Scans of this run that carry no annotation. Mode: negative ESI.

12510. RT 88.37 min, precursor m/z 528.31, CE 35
mass	INTENSITY
331.29	999
287.31	47

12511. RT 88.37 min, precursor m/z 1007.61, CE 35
mass	INTENSITY
946.13	999
725.88	837
986.98	784
745.13	374
733.18	344
473.17	312
677.51	260
971.86	172
962.72	126

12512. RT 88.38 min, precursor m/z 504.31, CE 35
mass	INTENSITY
279.25	999

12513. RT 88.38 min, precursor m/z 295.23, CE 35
mass	INTENSITY
277.25	999
171.07	669
195.12	32

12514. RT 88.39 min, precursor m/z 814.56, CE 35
mass	INTENSITY
504.41	999
279.27	202
295.22	80
755.48	48

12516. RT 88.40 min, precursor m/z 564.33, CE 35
mass	INTENSITY
504.33	999

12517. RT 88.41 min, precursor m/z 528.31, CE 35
mass	INTENSITY
331.30	999
287.38	52

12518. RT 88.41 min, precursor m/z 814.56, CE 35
mass	INTENSITY
504.45	999
279.31	258
295.30	107
755.56	38

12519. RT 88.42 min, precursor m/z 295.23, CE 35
mass	INTENSITY
277.25	999
171.02	627

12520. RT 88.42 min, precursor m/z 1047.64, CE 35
mass	INTENSITY
528.39	999
478.44	85
333.37	39
331.30	38

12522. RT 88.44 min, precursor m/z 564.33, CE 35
mass	INTENSITY
504.38	999

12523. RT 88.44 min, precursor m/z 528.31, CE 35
mass	INTENSITY
331.31	999
287.41	49

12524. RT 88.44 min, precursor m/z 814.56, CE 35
mass	INTENSITY
504.43	999
279.35	200
295.36	91
755.48	36

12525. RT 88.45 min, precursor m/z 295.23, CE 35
mass	INTENSITY
277.25	999
171.06	667

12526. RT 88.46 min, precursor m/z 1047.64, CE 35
mass	INTENSITY
528.33	999
331.32	151
1011.55	140

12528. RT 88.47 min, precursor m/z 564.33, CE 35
mass	INTENSITY
504.37	999

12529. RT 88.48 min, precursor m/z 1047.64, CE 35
mass	INTENSITY
528.46	999
331.25	108

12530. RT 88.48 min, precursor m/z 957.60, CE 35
mass	INTENSITY
478.38	999
877.54	504
633.36	324
281.28	209
889.39	202
437.23	177
807.19	155
898.41	151
465.53	121
445.19	114
438.51	114
920.68	107
769.32	104
713.71	70
895.68	43
675.56	42
938.37	41

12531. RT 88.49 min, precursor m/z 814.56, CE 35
mass	INTENSITY
504.37	999
279.34	193
505.42	126
295.37	92

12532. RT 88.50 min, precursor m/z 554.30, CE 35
mass	INTENSITY
504.44	999

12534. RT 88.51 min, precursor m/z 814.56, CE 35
mass	INTENSITY
504.36	999
279.26	194
295.27	88
505.39	68

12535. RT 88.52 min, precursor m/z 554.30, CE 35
mass	INTENSITY
504.44	999

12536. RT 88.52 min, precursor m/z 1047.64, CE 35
mass	INTENSITY
528.34	999
529.33	806
331.31	250
332.43	161
865.57	113
1012.60	104
479.68	49
919.60	47
945.90	36
971.52	32

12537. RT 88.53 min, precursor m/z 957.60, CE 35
mass	INTENSITY
478.35	999
883.69	399
877.44	224
927.63	160
892.98	150
875.80	135
898.30	132
619.56	130
869.08	94
911.81	94
377.32	69
438.40	69
828.50	69
881.65	64
766.68	63
827.49	54
939.67	51
823.29	46

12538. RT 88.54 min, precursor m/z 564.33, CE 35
mass	INTENSITY
505.40	999
506.35	195
504.65	162

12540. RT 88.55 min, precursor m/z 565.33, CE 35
mass	INTENSITY
504.39	999
505.35	67

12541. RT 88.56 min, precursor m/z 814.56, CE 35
mass	INTENSITY
504.37	999
279.33	200
295.33	82
505.41	58

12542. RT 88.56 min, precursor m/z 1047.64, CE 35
mass	INTENSITY
528.37	999
529.48	141
331.34	122
989.33	31

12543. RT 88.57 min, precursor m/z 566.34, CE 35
mass	INTENSITY
505.37	999
506.44	633
504.61	176

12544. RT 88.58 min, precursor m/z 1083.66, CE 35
mass	INTENSITY
1003.40	999
903.35	709
931.42	592
529.34	519
467.00	489

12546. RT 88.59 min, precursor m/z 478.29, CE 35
mass	INTENSITY
281.30	999

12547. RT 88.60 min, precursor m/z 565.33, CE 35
mass	INTENSITY
504.33	999
505.38	65

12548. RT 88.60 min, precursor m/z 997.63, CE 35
mass	INTENSITY
478.41	999
281.33	103

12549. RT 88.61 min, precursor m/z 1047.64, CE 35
mass	INTENSITY
528.30	999
529.37	654
331.33	197
989.35	102
1030.52	45
478.35	45
332.28	40

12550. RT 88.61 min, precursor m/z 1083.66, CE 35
mass	INTENSITY
730.90	999
772.21	127
1023.81	81

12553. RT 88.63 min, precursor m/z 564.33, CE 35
mass	INTENSITY
504.36	999
505.29	40

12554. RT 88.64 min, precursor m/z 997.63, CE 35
mass	INTENSITY
478.32	999
281.35	98

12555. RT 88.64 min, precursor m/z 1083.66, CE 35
mass	INTENSITY
653.44	999
804.63	851
909.29	447

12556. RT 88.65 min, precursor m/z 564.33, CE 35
mass	INTENSITY
506.38	999
505.38	944
504.55	216

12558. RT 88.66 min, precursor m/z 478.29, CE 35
mass	INTENSITY
281.28	999

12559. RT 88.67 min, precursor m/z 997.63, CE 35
mass	INTENSITY
478.37	999
281.35	98

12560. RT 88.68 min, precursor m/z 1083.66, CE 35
mass	INTENSITY
765.84	999
504.87	651
666.50	393

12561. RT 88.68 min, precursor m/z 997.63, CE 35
mass	INTENSITY
478.31	999
281.23	63
479.38	32

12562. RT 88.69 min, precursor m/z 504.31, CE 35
mass	INTENSITY
279.29	999
280.28	418

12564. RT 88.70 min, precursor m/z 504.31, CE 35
mass	INTENSITY
279.26	999

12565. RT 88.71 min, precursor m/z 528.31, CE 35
mass	INTENSITY
331.30	999
332.31	233
287.45	40

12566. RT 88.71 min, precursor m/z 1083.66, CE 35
mass	INTENSITY
1023.42	999
827.52	409
1045.85	335
773.87	316
504.02	286
1009.64	241
753.64	232
564.61	207

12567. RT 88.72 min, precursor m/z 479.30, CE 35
mass	INTENSITY
281.30	999
282.28	300

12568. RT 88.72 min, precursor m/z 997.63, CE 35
mass	INTENSITY
478.33	999
479.46	106
281.35	85

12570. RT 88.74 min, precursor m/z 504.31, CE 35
mass	INTENSITY
279.29	999

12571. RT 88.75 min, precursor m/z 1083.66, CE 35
mass	INTENSITY
1023.35	999
564.72	956
1066.74	699
505.49	600
504.69	281
1025.76	200

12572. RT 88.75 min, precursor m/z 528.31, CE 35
mass	INTENSITY
331.29	999
332.31	358
287.38	59

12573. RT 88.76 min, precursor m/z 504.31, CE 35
mass	INTENSITY
279.28	999
280.28	344

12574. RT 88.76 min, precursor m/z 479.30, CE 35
mass	INTENSITY
281.30	999
282.29	764

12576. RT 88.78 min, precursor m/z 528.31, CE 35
mass	INTENSITY
331.32	999
287.40	50

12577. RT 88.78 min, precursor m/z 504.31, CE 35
mass	INTENSITY
279.25	999

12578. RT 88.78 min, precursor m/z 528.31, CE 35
mass	INTENSITY
331.33	999
332.29	298
287.37	46

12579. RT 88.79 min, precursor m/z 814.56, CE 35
mass	INTENSITY
504.36	999
279.21	217
295.26	91
755.47	33

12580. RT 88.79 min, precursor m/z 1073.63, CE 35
mass	INTENSITY
554.35	999
1054.03	511
986.65	428
504.55	397
776.60	246
892.57	194
1014.50	110
1022.92	70

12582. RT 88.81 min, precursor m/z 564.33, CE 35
mass	INTENSITY
504.36	999

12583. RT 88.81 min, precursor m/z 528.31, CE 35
mass	INTENSITY
331.33	999
287.39	40

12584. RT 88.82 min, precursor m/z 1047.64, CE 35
mass	INTENSITY
528.33	999
331.32	132

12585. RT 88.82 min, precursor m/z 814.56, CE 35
mass	INTENSITY
504.42	999
279.24	204
295.40	97
755.50	34

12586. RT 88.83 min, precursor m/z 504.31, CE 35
mass	INTENSITY
279.28	999
280.33	523

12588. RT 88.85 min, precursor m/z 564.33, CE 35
mass	INTENSITY
504.39	999

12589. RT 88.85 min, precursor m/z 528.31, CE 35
mass	INTENSITY
331.32	999
287.38	51

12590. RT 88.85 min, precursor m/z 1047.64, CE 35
mass	INTENSITY
528.43	999
331.42	202
1028.76	61

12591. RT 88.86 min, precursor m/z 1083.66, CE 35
mass	INTENSITY
579.83	999
1065.84	895
520.53	612
1055.91	516
1026.73	505
793.63	464
670.39	411

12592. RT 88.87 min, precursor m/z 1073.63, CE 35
mass	INTENSITY
943.22	999
850.49	318
504.59	299

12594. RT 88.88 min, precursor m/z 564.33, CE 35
mass	INTENSITY
504.35	999

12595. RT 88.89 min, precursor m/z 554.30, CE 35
mass	INTENSITY
504.34	999
329.33	66

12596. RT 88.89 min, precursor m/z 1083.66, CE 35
mass	INTENSITY
1014.04	999
799.87	628
1046.48	555
505.22	459
743.46	402

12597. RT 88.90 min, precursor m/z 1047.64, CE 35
mass	INTENSITY
528.31	999
331.39	270
1029.43	61

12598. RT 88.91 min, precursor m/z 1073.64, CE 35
mass	INTENSITY
793.28	999
504.55	873
927.65	774
1013.75	749
529.47	640
1055.94	310

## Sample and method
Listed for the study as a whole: food metagenome, blank sample
Mass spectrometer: LTQ-FT (Thermo Fisher Scientific)
Sample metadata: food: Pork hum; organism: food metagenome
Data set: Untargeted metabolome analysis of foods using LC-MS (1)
